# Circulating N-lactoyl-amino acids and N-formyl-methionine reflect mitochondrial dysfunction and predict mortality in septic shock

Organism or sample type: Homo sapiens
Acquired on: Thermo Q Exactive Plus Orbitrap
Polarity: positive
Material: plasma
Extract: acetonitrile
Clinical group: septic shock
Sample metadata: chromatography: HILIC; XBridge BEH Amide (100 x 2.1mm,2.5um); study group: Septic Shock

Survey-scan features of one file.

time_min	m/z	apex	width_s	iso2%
1.43	99.080	1.6e6	5	-
1.44	74.096	2.2e6	5	-
1.48	806.569	7.2e7	6	-
1.48	808.583	4.9e7	7	-
1.48	834.600	2.1e7	6	-
1.48	794.605	8.8e6	6	25
1.48	832.584	5.8e6	5	-
1.48	766.574	4.5e6	6	-
1.48	89.617	4.1e6	5	-
1.48	792.589	3.5e6	5	-
1.48	818.605	2.2e6	5	-
1.48	820.619	1.7e6	5	-
1.48	262.038	1.4e6	7	-
1.48	804.553	1.4e6	6	-
1.50	782.569	1.7e8	7	-
1.50	810.600	7.6e7	7	17
1.50	780.553	1.4e7	6	-
1.50	86.950	9.6e6	5	-
1.50	768.589	4.9e6	7	22
1.50	87.062	4.3e6	5	-
1.50	796.584	3.1e6	6	23
1.50	87.398	1.5e6	3	-
1.52	784.583	6.4e7	8	-
1.52	84.283	1.3e7	3	-
1.52	87.174	2.5e6	7	-
1.52	84.282	2.2e6	5	-
1.54	152.071	7.1e7	7	-
1.54	756.553	1.6e7	6	-
1.54	617.999	1.5e7	7	4
1.54	84.507	4.9e6	3	-
1.54	768.553	2.7e6	8	-
1.54	84.283	2.6e6	6	-
1.54	764.522	2.4e6	6	-
1.54	184.073	2.2e6	13	-
1.54	110.060	1.5e6	6	-
1.56	758.570	2.8e8	7	-
1.56	760.584	1.5e8	8	10
1.56	786.600	6.4e7	9	20
1.56	732.553	1.3e7	6	-
1.56	84.395	7.4e6	6	-
1.56	772.584	4.3e6	8	-
1.56	744.553	3.6e6	7	-
1.56	84.619	3.0e6	6	-
1.56	730.538	2.9e6	6	-
1.56	746.568	2.5e6	7	12
1.56	294.160	2.3e6	6	-
1.56	740.522	1.4e6	7	-
1.56	87.510	1.4e6	7	-
1.56	774.598	1.4e6	9	-
1.58	734.568	4.9e6	8	9
1.58	716.522	1.8e6	7	-
1.58	706.538	1.4e6	6	-
1.60	633.994	1.1e7	5	-
1.60	406.164	2.5e6	8	39
1.60	631.978	1.8e6	5	-
1.62	358.201	1.8e7	6	-
1.62	703.574	1.6e7	6	11
1.62	403.361	1.6e7	5	-
1.62	207.149	1.5e7	6	-
1.62	701.559	1.3e7	6	-
1.62	114.091	6.2e6	8	-
1.62	729.590	4.8e6	6	-
1.62	675.543	4.6e6	6	-
1.62	426.357	2.6e6	5	-
1.62	306.081	2.5e6	5	-
1.62	689.559	1.8e6	6	-
1.62	508.098	1.8e6	5	-
1.62	308.078	1.7e6	5	-
1.62	731.605	1.3e6	6	11
1.64	381.367	2.1e7	6	-
1.64	811.665	1.9e6	6	-
1.68	524.371	1.0e7	5	4
1.70	522.355	7.7e6	5	-
1.70	544.339	2.8e6	6	-
1.72	496.340	3.7e7	6	4
1.72	520.340	3.7e6	5	-
1.78	100.076	5.8e7	5	-
1.82	403.361	4.9e6	6	-
1.84	100.076	8.5e7	6	-
1.86	381.367	5.7e6	8	-
1.88	245.070	5.0e7	11	4
1.88	338.052	3.4e6	12	16
1.94	283.175	3.8e7	15	-
1.94	207.059	8.9e6	18	-
1.94	302.206	1.5e6	15	-
1.95	133.086	2.3e6	14	-
1.97	239.149	4.9e7	13	1
1.97	212.149	1.8e6	12	-
1.99	195.123	2.6e7	13	1
1.99	256.175	2.0e7	13	2
1.99	89.060	2.6e6	14	-
2.01	344.228	2.0e8	15	2
2.01	300.202	9.5e7	15	-
2.01	327.201	2.3e7	15	2
2.01	284.178	4.9e6	15	-
2.01	409.183	2.5e6	16	8
2.01	481.262	2.4e6	15	-
2.01	453.209	2.2e6	16	-
2.01	365.157	2.0e6	15	7
2.01	305.157	1.9e6	16	-
2.01	497.236	1.5e6	16	10
2.03	388.254	2.0e8	16	3
2.03	432.280	1.3e8	16	3
2.03	476.306	7.7e7	17	4
2.03	371.227	8.2e6	16	4
2.03	393.209	5.8e6	15	2
2.03	349.183	4.4e6	16	-
2.03	437.235	4.1e6	15	-
2.03	415.253	2.2e6	16	-
2.05	151.096	3.2e6	12	-
2.09	185.128	1.5e7	13	-
2.11	520.333	3.8e7	19	4
2.11	564.359	1.7e7	19	-
2.11	608.385	6.9e6	19	7
2.11	244.191	2.7e6	20	-
2.11	251.175	2.6e6	16	-
2.11	652.411	2.3e6	20	-
2.13	377.157	3.9e6	19	-
2.13	226.180	2.4e6	19	-
2.17	372.202	1.0e7	21	3
2.17	393.131	2.2e6	21	-
2.17	243.055	2.0e6	42	-
2.17	428.069	1.4e6	16	-
2.19	496.340	1.5e7	23	5
2.19	524.371	2.8e6	20	6
2.24	371.170	1.7e6	20	3
2.26	153.066	2.1e7	15	1
2.26	393.152	7.3e6	18	3
2.26	177.127	4.5e6	19	-
2.26	169.097	4.0e6	18	-
2.26	316.248	2.4e6	24	2
2.26	522.355	1.8e6	21	-
2.28	241.093	4.2e6	12	-
2.30	136.039	1.6e6	11	-
2.38	160.097	3.9e6	11	-
2.38	388.197	3.9e6	17	3
2.49	314.233	4.6e6	26	2
2.61	121.072	5.4e6	9	-
2.63	172.040	2.9e6	10	4
2.80	291.236	1.8e7	20	2
2.80	310.201	7.1e6	20	2
2.80	288.217	3.8e6	20	1
2.80	128.082	2.5e6	9	-
2.96	154.061	1.9e6	5	-
2.98	393.152	4.6e6	11	3
3.00	308.085	4.1e6	10	2
3.00	151.062	3.2e6	11	-
3.00	409.126	1.7e6	13	6
3.00	286.103	1.6e6	10	-
3.00	283.104	1.6e6	8	-
3.00	415.134	1.4e6	16	4
3.00	324.059	1.4e6	10	6
3.02	305.086	3.0e6	10	1
3.04	246.108	1.6e6	8	-
3.06	279.132	2.2e6	8	-
3.06	257.149	1.4e6	13	-
3.10	137.046	2.7e7	5	-
3.10	159.028	1.4e7	6	-
3.10	175.002	2.7e6	6	7
3.12	295.066	1.9e6	5	-
3.16	286.201	2.8e7	13	1
3.18	114.066	5.5e8	4	-
3.18	247.144	1.3e7	12	-
3.18	250.105	1.2e7	6	-
3.18	188.071	1.5e6	12	-
3.20	136.048	9.8e6	6	21
3.20	172.119	1.4e6	9	-
3.22	114.062	9.0e6	5	-
3.22	249.107	4.6e6	8	25
3.22	114.079	1.5e6	6	-
3.24	114.061	3.4e6	7	20
3.24	100.076	2.0e6	12	-
3.26	227.125	2.5e8	10	-
3.26	115.063	1.6e7	12	-
3.26	228.122	5.7e6	10	-
3.28	114.066	1.4e9	10	-
3.28	115.069	6.3e7	12	-
3.28	166.072	2.1e6	5	-
3.30	227.137	1.4e6	9	-
3.32	114.071	4.8e6	14	-
3.32	114.053	1.9e6	6	-
3.32	114.025	1.8e6	13	-
3.34	114.081	1.3e6	11	-
3.37	166.072	5.0e6	7	-
3.43	247.092	3.7e6	8	-
3.43	115.050	3.0e6	8	-
3.43	142.086	2.0e6	11	-
3.46	260.186	6.5e6	10	1
3.46	257.149	3.0e6	10	-
3.48	116.107	2.7e6	5	-
3.48	271.092	2.6e6	9	2
3.52	163.042	1.3e6	4	6
3.56	181.053	1.1e7	9	4
3.62	791.877	1.6e6	9	3
3.64	338.050	3.4e6	20	-
3.64	340.047	2.7e6	20	-
3.64	404.191	2.1e6	6	3
3.64	336.053	1.7e6	21	-
3.66	243.134	1.9e7	7	1
3.68	280.154	2.1e6	8	-
3.68	100.051	1.6e6	10	12
3.70	265.118	1.3e8	5	1
3.70	130.050	1.5e7	6	1
3.70	713.067	6.0e6	23	75
3.70	711.070	4.9e6	24	-
3.70	248.092	2.9e6	5	-
3.70	717.061	2.5e6	24	45
3.70	709.073	2.4e6	25	-
3.70	129.066	2.1e6	6	-
3.70	147.076	2.0e6	6	-
3.70	446.053	1.8e6	21	-
3.70	247.108	1.8e6	5	-
3.70	444.056	1.7e6	21	-
3.72	313.085	1.2e7	6	4
3.72	304.212	2.6e6	8	-
3.72	240.102	2.3e6	8	-
3.72	74.096	1.3e6	7	-
3.74	170.118	1.9e6	4	-
3.76	169.061	1.4e7	10	-
3.78	130.061	6.1e6	7	1
3.80	255.227	4.6e7	7	1
3.80	246.170	6.7e6	11	1
3.80	121.028	2.1e6	6	-
3.82	414.053	1.4e6	6	8
3.84	146.027	1.0e7	7	4
3.86	162.055	2.6e6	5	-
3.86	122.081	1.9e6	7	-
3.86	498.108	1.5e6	5	63
3.86	137.046	1.5e6	5	-
3.88	174.033	1.1e7	9	4
3.88	257.226	5.0e6	5	-
3.90	208.072	2.8e6	6	-
3.90	148.097	2.2e6	5	-
4.01	118.123	4.4e6	5	-
4.05	86.096	2.8e6	5	-
4.07	205.097	3.9e7	6	-
4.07	175.071	2.8e7	7	-
4.07	188.071	2.6e7	6	-
4.07	103.054	7.1e6	4	-
4.07	227.079	7.0e6	6	-
4.07	243.053	4.8e6	6	7
4.07	249.061	1.6e6	7	-
4.07	560.306	1.4e6	6	-
4.07	159.092	1.4e6	6	-
4.09	259.050	2.8e7	6	4
4.11	281.031	1.4e6	5	-
4.13	166.086	5.4e8	7	-
4.13	120.081	2.4e8	7	-
4.13	103.054	1.8e7	6	-
4.13	192.105	1.3e7	6	4
4.13	209.092	1.2e7	7	-
4.13	175.079	8.7e6	5	5
4.13	231.074	6.2e6	7	-
4.13	131.049	4.9e6	7	-
4.13	149.060	4.6e6	7	-
4.13	118.065	4.3e6	6	21
4.13	210.050	4.2e6	10	-
4.13	622.364	3.1e6	5	6
4.13	107.049	3.0e6	7	-
4.13	192.065	2.4e6	7	-
4.13	167.084	2.0e6	7	9
4.15	235.173	4.3e7	7	1
4.15	578.338	6.8e6	5	-
4.15	281.113	2.4e6	6	-
4.15	303.095	2.2e6	6	-
4.17	232.154	2.1e7	7	-
4.17	534.312	1.5e7	6	5
4.17	261.094	1.7e6	7	-
4.17	296.149	1.7e6	7	-
4.19	490.286	3.2e7	6	4
4.20	446.259	5.2e7	6	3
4.20	246.108	7.0e6	7	-
4.20	451.215	3.4e6	5	-
4.22	402.233	8.0e7	5	3
4.22	407.188	9.2e6	5	3
4.22	423.162	2.0e6	5	-
4.22	385.207	1.9e6	5	-
4.24	132.102	2.3e8	6	-
4.24	358.207	9.1e7	5	2
4.24	86.097	6.4e7	6	-
4.24	363.162	1.6e7	5	3
4.24	133.105	1.5e7	6	-
4.24	341.180	6.5e6	5	-
4.24	87.100	3.7e6	7	-
4.24	379.136	2.6e6	5	5
4.26	314.181	7.8e7	6	2
4.26	297.154	2.1e7	6	2
4.26	319.136	1.9e7	6	2
4.26	257.074	7.2e6	6	-
4.26	87.100	3.3e6	7	-
4.26	146.118	2.6e6	7	-
4.26	273.048	2.3e6	6	7
4.26	335.110	2.0e6	6	8
4.28	86.096	5.5e7	8	-
4.28	115.087	1.8e6	8	-
4.28	355.207	1.4e6	5	-
4.30	267.059	1.0e7	7	1
4.32	253.128	5.2e7	6	1
4.32	270.155	5.0e7	6	1
4.32	275.110	2.9e7	6	2
4.32	311.181	4.1e6	6	-
4.32	291.084	2.4e6	6	7
4.32	235.118	1.8e6	6	-
4.32	207.123	1.6e6	6	-
4.34	202.119	1.6e7	11	-
4.34	142.086	7.0e6	6	-
4.34	276.181	6.4e6	6	-
4.34	241.070	5.3e6	7	-
4.34	481.132	4.1e6	6	7
4.34	298.186	3.0e6	6	-
4.34	503.114	2.0e6	6	9
4.36	242.100	1.9e6	5	-
4.38	209.102	3.3e7	5	1
4.38	231.084	2.8e7	5	-
4.38	246.108	1.3e7	7	1
4.38	226.129	7.0e6	5	-
4.38	163.096	3.7e6	6	-
4.38	254.160	2.5e6	5	-
4.38	268.090	2.3e6	7	-
4.38	191.091	2.0e6	5	-
4.38	267.155	1.8e6	5	-
4.38	114.066	1.4e6	17	-
4.42	564.186	2.9e6	7	29
4.42	340.196	1.7e6	6	-
4.44	86.096	4.5e7	10	-
4.44	221.045	4.0e6	6	4
4.44	199.064	2.9e6	5	-
4.44	87.100	2.7e6	7	-
4.46	130.086	4.1e7	6	-
4.46	84.081	6.1e6	6	-
4.46	104.107	1.8e6	5	-
4.50	244.079	1.1e7	8	1
4.50	175.058	2.7e6	6	-
4.50	204.087	1.3e6	7	-
4.52	187.058	6.0e6	5	-
4.52	168.063	5.7e6	5	-
4.52	146.081	5.0e6	6	-
4.52	139.050	4.3e6	6	-
4.52	260.053	1.7e6	8	5
4.52	262.038	1.4e6	10	-
4.54	158.118	5.1e6	6	-
4.56	104.107	9.8e7	10	-
4.56	150.058	3.1e7	7	5
4.56	221.158	2.9e7	6	1
4.56	218.139	2.1e7	6	1
4.56	133.032	8.1e6	7	4
4.56	86.060	6.1e6	7	-
4.56	105.110	5.2e6	8	-
4.56	246.095	2.5e6	5	-
4.60	86.096	3.6e6	7	-
4.60	374.035	3.3e6	7	9
4.60	418.025	1.4e6	7	5
4.62	241.070	6.2e7	7	-
4.62	481.132	5.7e7	6	8
4.62	503.114	7.6e6	7	7
4.62	242.068	5.2e6	7	-
4.64	235.165	3.5e7	6	-
4.64	257.147	2.9e7	6	1
4.64	221.186	6.5e6	6	-
4.64	247.202	2.8e6	6	-
4.66	118.086	4.0e8	8	-
4.66	119.090	2.3e7	8	-
4.66	261.181	2.0e7	5	-
4.66	140.068	1.2e7	7	-
4.66	283.163	6.7e6	6	-
4.66	287.196	3.5e6	5	-
4.70	144.102	1.3e8	10	-
4.70	145.105	9.9e6	10	-
4.70	190.107	2.2e6	7	-
4.72	176.139	8.0e6	8	1
4.72	202.155	3.8e6	8	-
4.74	98.096	3.7e6	6	-
4.76	380.095	5.1e6	6	3
4.76	134.118	4.1e6	6	-
4.76	119.049	3.6e6	5	-
4.76	411.049	2.9e6	6	-
4.76	179.005	2.4e6	6	-
4.76	375.140	1.5e6	7	-
4.76	396.069	1.3e6	6	-
4.78	182.081	1.2e8	6	-
4.78	165.055	2.2e7	6	1
4.78	136.076	2.0e7	7	-
4.78	123.044	6.6e6	7	-
4.78	147.044	2.9e6	6	-
4.78	539.187	2.3e6	6	-
4.78	91.054	2.1e6	6	-
4.78	180.049	1.6e6	5	-
4.80	203.053	4.9e6	6	-
4.82	138.055	3.9e7	5	-
4.82	152.071	1.4e7	4	1
4.82	148.097	8.0e6	4	-
4.82	72.081	6.8e6	4	-
4.82	246.108	2.7e6	6	-
4.82	122.081	1.6e6	12	-
4.82	699.161	1.4e6	6	-
4.84	350.085	3.8e7	6	2
4.84	509.177	2.9e7	6	5
4.84	366.058	1.3e7	9	6
4.84	160.097	1.9e6	4	-
4.84	677.180	1.8e6	6	-
